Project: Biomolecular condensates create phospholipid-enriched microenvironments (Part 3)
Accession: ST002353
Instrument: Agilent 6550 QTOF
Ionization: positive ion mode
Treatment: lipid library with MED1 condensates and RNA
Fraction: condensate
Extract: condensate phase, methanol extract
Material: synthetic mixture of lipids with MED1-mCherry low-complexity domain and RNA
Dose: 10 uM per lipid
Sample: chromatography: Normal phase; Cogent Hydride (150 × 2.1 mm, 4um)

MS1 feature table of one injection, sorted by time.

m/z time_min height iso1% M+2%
1050.751 1.59 2.1e4 - -
362.171 1.59 2.1e4 - -
355.208 1.59 2.0e4 - -
365.291 1.59 1.7e4 - -
324.200 1.59 1.5e4 - -
239.165 1.59 1.3e4 - -
121.102 1.59 1.3e4 - -
728.517 1.60 6.1e4 43 -
452.396 1.60 5.7e4 - -
786.558 1.60 4.5e4 - -
802.554 1.60 3.4e4 - -
844.600 1.60 3.2e4 - -
335.281 1.60 2.7e4 - -
860.597 1.60 2.6e4 - -
348.204 1.60 2.0e4 - -
307.249 1.60 2.0e4 - -
918.639 1.60 1.9e4 - -
386.326 1.60 1.5e4 - -
421.348 1.62 6.9e4 28 -
890.642 1.62 6.5e4 49 -
305.197 1.62 5.4e4 - -
744.513 1.62 5.1e4 - -
516.384 1.62 4.8e4 - -
948.684 1.62 3.9e4 - -
279.182 1.62 3.5e4 - -
443.336 1.62 2.7e4 - -
296.208 1.62 2.5e4 - -
311.204 1.62 2.5e4 - -
169.087 1.62 2.2e4 - -
95.086 1.62 2.1e4 - -
324.277 1.62 2.1e4 - -
215.129 1.62 1.7e4 - -
306.197 1.62 1.6e4 - -
322.223 1.64 5.8e4 - -
338.220 1.64 5.1e4 - -
373.221 1.64 4.9e4 - -
287.186 1.64 3.6e4 - -
304.178 1.64 2.4e4 - -
101.060 1.64 2.4e4 - -
386.291 1.64 2.4e4 - -
